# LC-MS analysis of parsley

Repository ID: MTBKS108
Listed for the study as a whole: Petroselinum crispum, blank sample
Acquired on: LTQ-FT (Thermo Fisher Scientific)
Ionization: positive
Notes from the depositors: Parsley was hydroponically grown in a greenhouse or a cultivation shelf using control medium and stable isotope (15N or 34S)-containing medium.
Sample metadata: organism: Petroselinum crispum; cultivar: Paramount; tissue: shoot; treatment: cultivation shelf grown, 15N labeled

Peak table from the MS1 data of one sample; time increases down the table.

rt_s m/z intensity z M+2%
3031 653.279 1.3e5 1 7
3038 681.271 2.6e6 1 8
3038 680.277 2.6e5 - -
3038 697.269 2.2e5 1 5
3038 663.263 2.0e5 1 3
3048 549.124 5.5e6 1 7
3052 610.238 1.6e5 1 2
3055 779.208 2.1e5 1 4
3062 460.183 1.6e5 1 -
3067 857.218 3.1e5 1 4
3067 811.337 1.7e5 1 4
3087 466.266 4.6e5 1 -
3089 890.503 1.3e5 1 4
3092 607.168 1.0e6 1 3
3094 751.210 2.9e6 1 10
3094 693.169 6.9e5 1 4
3096 442.265 1.6e6 1 1
3096 866.500 6.2e5 1 6
3096 557.282 3.1e5 1 3
3096 265.092 2.9e5 1 -
3096 664.317 1.6e5 2 -
3096 689.327 1.5e5 1 3
3096 295.103 1.5e5 1 -
3096 425.240 1.5e5 1 -
3096 876.434 1.4e5 2 -
3098 463.196 2.1e5 1 4
3107 425.094 2.7e5 1 1
3107 598.274 2.3e5 1 2
3109 721.236 1.3e6 1 9
3111 466.266 2.5e5 1 -
3113 695.183 1.7e6 1 8
3125 665.174 1.6e5 1 2
3127 531.254 1.7e5 1 2
3129 827.205 9.6e5 1 11
3129 583.235 2.7e5 1 3
3132 793.222 2.8e5 1 6
3142 535.191 3.2e5 1 2
3142 781.223 2.1e5 1 4
3144 797.195 9.3e5 1 11
3149 849.248 2.6e5 1 6
3176 1021.323 3.5e5 1 8
3183 635.162 8.0e5 1 5
3186 509.167 1.8e5 1 -
3208 805.223 1.6e5 1 -
3215 655.169 2.3e5 1 2
3222 807.234 4.6e6 1 12
3253 625.156 8.5e5 1 5
3253 951.353 2.6e5 1 7
3258 309.097 2.0e5 1 -
3265 665.277 5.2e5 1 6
3265 837.248 2.1e5 1 5
3275 623.266 2.0e5 1 2
3275 456.281 1.3e5 1 -
3287 528.303 3.6e5 1 2
3287 807.238 1.8e5 1 4
3298 951.355 6.9e5 1 10
3303 559.145 3.5e6 1 6
3303 395.098 2.4e6 1 1
3303 617.189 5.0e5 1 3
3303 453.140 4.9e5 1 1
3303 1117.290 4.6e5 1 12
3303 413.109 2.8e5 1 1
3303 577.177 2.5e5 - -
3303 789.192 2.2e5 1 5
3303 634.216 2.1e5 - -
3303 747.254 1.4e5 1 4
3312 576.173 9.2e5 - -
3312 597.103 1.5e5 1 3
3327 821.254 1.7e5 1 5
3335 635.266 6.9e5 1 5
3344 639.173 1.4e5 - -
3346 655.147 2.8e5 1 2
3346 271.082 1.3e5 1 -
3348 634.216 2.1e6 1 6
3348 1250.405 4.7e5 1 12
3348 494.169 1.4e5 1 -
3351 905.275 2.4e6 1 13
3351 1069.325 1.4e6 1 15
3351 1233.376 1.2e6 1 18
3352 453.139 8.7e6 1 3
3352 617.188 3.0e6 1 6
3352 435.130 3.0e5 1 -
3354 471.151 2.7e6 1 -
3354 453.129 2.2e5 1 3
3354 271.082 1.5e5 - -
3356 721.202 4.0e5 1 3
3359 1011.283 9.9e5 1 9
3359 1192.361 1.9e5 1 18
3361 847.233 2.4e6 1 9
3361 1175.332 1.3e6 1 13
3361 309.098 2.8e5 1 -
3368 396.102 2.7e6 1 -
3372 789.190 7.9e6 1 11
3372 1117.288 4.3e6 1 21
3372 953.242 1.7e6 - -
3372 541.137 8.8e5 - -
3372 436.126 6.9e5 - -
3372 377.088 3.1e5 - -
3375 559.146 5.6e6 1 -
3375 395.089 2.8e5 - -
3375 643.155 2.1e5 1 -
3375 955.250 1.8e5 1 4
3377 604.207 2.6e5 1 4
3379 395.097 1.5e7 - -
3379 413.109 3.4e6 1 1
3379 576.173 2.7e6 1 3
3379 397.104 3.4e5 1 -
3379 542.141 2.4e5 1 -
3379 607.133 2.0e5 - -
3379 625.144 1.5e5 1 -
3381 1183.288 1.0e6 1 10
3381 807.203 1.0e6 1 -
3381 1134.318 9.6e5 - -
3381 954.246 8.0e5 - -
3381 597.104 2.9e5 1 -
3381 561.154 2.7e5 1 -
3381 1120.302 1.4e5 - -
3390 1135.322 5.3e5 1 -
3397 635.267 5.9e5 1 4
3408 833.252 1.0e6 1 12
3408 309.098 1.6e5 1 -
3410 473.145 3.7e5 1 1
3417 651.157 2.9e5 1 -
3417 1191.288 2.1e5 1 11
3465 305.102 1.7e5 1 -
3467 490.172 1.7e5 1 1
3470 309.097 3.6e5 1 1
3480 735.213 1.7e6 1 10
3483 667.292 9.7e5 1 7
3490 859.269 1.5e5 1 5
3493 559.146 3.8e5 1 3
3518 801.227 1.9e5 1 6
3523 735.215 1.9e5 1 5
3533 647.267 1.9e5 1 13
3536 649.281 1.3e6 1 7
3536 648.285 1.4e5 - -
3548 559.146 5.0e5 1 3
3548 395.098 2.7e5 1 1
3548 576.173 1.6e5 1 3
3597 665.280 1.5e5 1 -
3600 649.279 1.2e7 1 7
3600 648.287 1.2e6 - -
3600 1297.573 2.8e5 1 11
3600 687.241 1.8e5 1 3
3615 633.251 1.8e5 1 4
3653 935.356 2.5e5 1 10
3716 1161.357 2.6e5 2 -
3718 1161.605 3.4e5 2 -
3718 1161.109 1.4e5 - -
3729 1125.086 6.3e5 2 -
3729 1124.591 2.7e5 - -
3732 1124.839 4.6e5 2 -
3794 1004.762 1.9e5 2 -
3794 1004.513 1.7e5 2 -
3863 317.282 6.3e5 1 1
3904 537.266 1.5e5 1 2
3909 647.264 1.2e6 1 7
3909 663.261 2.4e5 1 5
3909 646.269 1.3e5 - -
3990 187.039 2.3e5 1 -
3993 319.297 3.4e5 1 1
4001 187.039 1.4e5 - -
4021 1029.050 2.5e5 2 -
4024 1028.801 1.8e5 2 -
4046 1222.113 2.6e5 2 -
4046 1221.866 1.7e5 2 -
4057 217.049 4.2e5 1 -
4139 1011.756 4.1e5 1 -
4139 1011.507 3.7e5 2 -
4139 1012.258 2.2e5 1 -
4142 1011.259 2.0e5 - -
4224 1103.781 1.8e5 2 -
4227 1104.029 2.6e5 2 -
4250 247.060 3.6e5 1 -
4262 247.060 6.9e5 1 1
4262 217.049 3.7e5 - -
4269 217.049 1.3e6 - -
4281 217.049 1.5e6 1 -
4286 659.362 1.4e5 1 5
4288 677.372 2.8e5 1 5
4288 694.398 2.3e5 1 5
4334 387.180 7.8e5 1 2
4334 404.207 4.0e5 1 2
4334 790.381 2.8e5 1 9
4334 425.136 2.2e5 1 5
4334 811.310 2.0e5 1 7
4359 469.279 6.3e5 1 2
4359 504.317 4.3e5 1 2
4359 325.237 3.6e5 1 -
4359 525.246 1.7e5 1 -
4361 254.089 1.9e5 - -
4376 253.085 9.3e6 1 1
4380 505.163 7.8e5 1 4
4380 253.088 1.4e5 1 20
4382 599.407 1.4e6 1 6
4385 253.085 9.4e6 1 -
4413 253.086 3.9e5 1 -
4413 615.404 3.3e5 1 7
4426 261.175 2.9e5 1 1
4469 477.275 2.5e5 1 1
4496 317.102 2.5e5 1 -
4506 600.135 4.2e5 2 -
4506 477.606 3.6e5 2 -
4506 735.191 2.0e5 2 -
4508 287.091 4.5e6 1 1
4508 592.149 1.9e5 2 -
4520 535.196 2.5e5 1 3
4520 746.282 1.4e5 1 6
4532 519.321 1.8e5 1 2
4545 221.167 3.0e5 1 -
4559 221.166 7.8e5 1 1
4605 489.285 1.7e5 1 2
4613 519.321 5.5e5 1 3
4637 275.190 3.7e5 1 1
4655 1114.529 5.2e5 2 -
4655 1114.282 3.4e5 2 -
4655 1114.036 1.5e5 - -
4679 479.290 1.4e6 1 3
4686 341.212 2.0e5 1 1
4689 599.409 8.7e5 1 9
4689 359.222 1.4e5 1 1
4730 655.390 3.9e5 1 4
4730 672.416 3.1e5 1 6
4730 637.380 1.9e5 1 4
4759 479.290 1.8e6 1 4
4793 235.182 4.4e5 1 1
4863 521.336 1.7e6 1 5
4902 583.414 1.8e6 1 8
4909 517.186 2.2e5 1 2
4947 450.286 1.6e5 1 2
4947 455.242 1.3e5 - -
4949 433.259 1.4e6 1 2
4949 471.216 2.0e5 1 4
4956 355.227 4.3e5 1 2
4956 373.238 2.8e5 1 2
4958 521.336 4.3e6 1 5
4958 520.342 1.4e5 1 8
5001 471.216 1.6e5 1 4
5004 455.290 1.7e6 1 3
5041 343.227 2.2e5 1 2
5147 249.198 2.0e5 1 1
5212 271.097 4.4e5 1 1
5212 203.034 2.8e5 1 1
5219 485.342 1.3e5 1 4
5322 497.336 2.7e6 1 4
5358 825.373 1.8e5 1 6
5372 523.354 1.7e5 1 1
5491 618.429 4.4e5 1 8
5491 583.416 3.8e5 1 7
5491 601.427 3.3e5 1 7
5533 523.354 2.7e5 1 2
5631 618.428 5.6e5 1 6
5631 583.417 3.0e5 1 5
5631 617.422 2.8e5 - -
5631 635.433 2.0e5 1 5
5646 486.345 1.3e5 1 1
5682 698.450 3.1e5 1 6
5685 719.380 1.8e5 1 3
5710 617.422 2.2e5 - -
5710 635.433 1.5e5 1 4
5723 353.212 2.2e5 1 1
5723 371.223 1.8e5 1 1
5723 393.205 1.5e5 1 1
5738 583.417 1.8e5 1 4
5743 618.428 5.8e5 1 8
5827 473.364 2.0e5 1 2
5940 599.412 7.6e5 - -
5942 938.570 4.6e5 1 16
5942 617.419 3.3e5 - -
5942 959.500 2.4e5 1 12
5942 903.534 1.7e5 1 5
5949 615.407 1.1e6 1 -
5949 633.419 1.9e5 1 4
5962 581.402 2.9e5 1 -
5981 959.499 2.3e5 1 12
5998 600.418 4.8e5 - -
5998 583.417 3.3e5 1 4
6013 959.500 2.1e5 1 7
6023 618.430 6.7e5 - -
6023 619.436 5.5e5 1 2
6027 794.511 2.0e5 1 4
6034 600.420 3.4e5 - -
6055 618.429 1.8e6 - -
6055 619.435 1.4e6 1 4
6057 617.424 3.4e5 - -
6057 601.427 3.4e5 1 3
6057 583.419 1.4e5 1 2
6064 610.188 3.2e5 1 36
6078 780.531 2.4e5 1 5
6078 745.494 1.5e5 1 5
6083 618.429 1.6e6 1 13
6088 601.427 3.6e5 1 4
6088 666.607 3.4e5 1 3
6088 617.423 2.8e5 - -
6088 643.591 2.1e5 1 3
6097 600.419 3.0e5 - -
6101 1088.647 1.5e5 1 7
6114 744.510 1.9e5 1 28
6119 583.439 2.3e5 1 2
6119 801.461 2.2e5 1 4
6119 745.496 1.5e5 1 4
6121 780.531 3.9e5 1 6
6128 619.435 2.1e5 1 1
6131 778.516 2.8e5 1 -
6131 799.446 1.8e5 1 -
6140 866.549 2.1e5 1 6
6145 401.286 1.8e5 1 2
6150 611.247 3.2e5 1 3
6157 778.515 1.9e5 1 4
6157 799.446 1.5e5 1 3
6167 522.361 1.6e5 1 3
6167 491.318 1.5e5 1 2
6176 567.257 3.0e5 1 2
6195 655.382 6.3e5 1 3
6195 639.408 3.4e5 1 4
6198 617.422 3.2e6 1 9
6198 615.409 1.1e6 - -
6198 616.414 7.8e5 - -
6229 435.293 2.2e5 1 2
6231 599.409 1.6e7 1 11
6236 565.409 3.5e5 1 4
6238 583.420 6.3e5 1 7
6244 617.424 3.5e5 1 -
6247 543.291 1.8e5 1 2
6249 536.376 8.2e5 1 5
6249 505.334 6.3e5 1 2
6249 550.393 3.0e5 1 2
6249 487.324 1.4e5 1 2
6251 613.264 2.2e5 1 2
6253 585.454 7.4e5 1 7
6258 940.610 2.6e5 1 6
6263 926.591 8.0e5 1 15
6267 947.521 3.1e5 1 11
6270 602.428 1.4e5 1 -
6299 757.434 2.0e5 - -
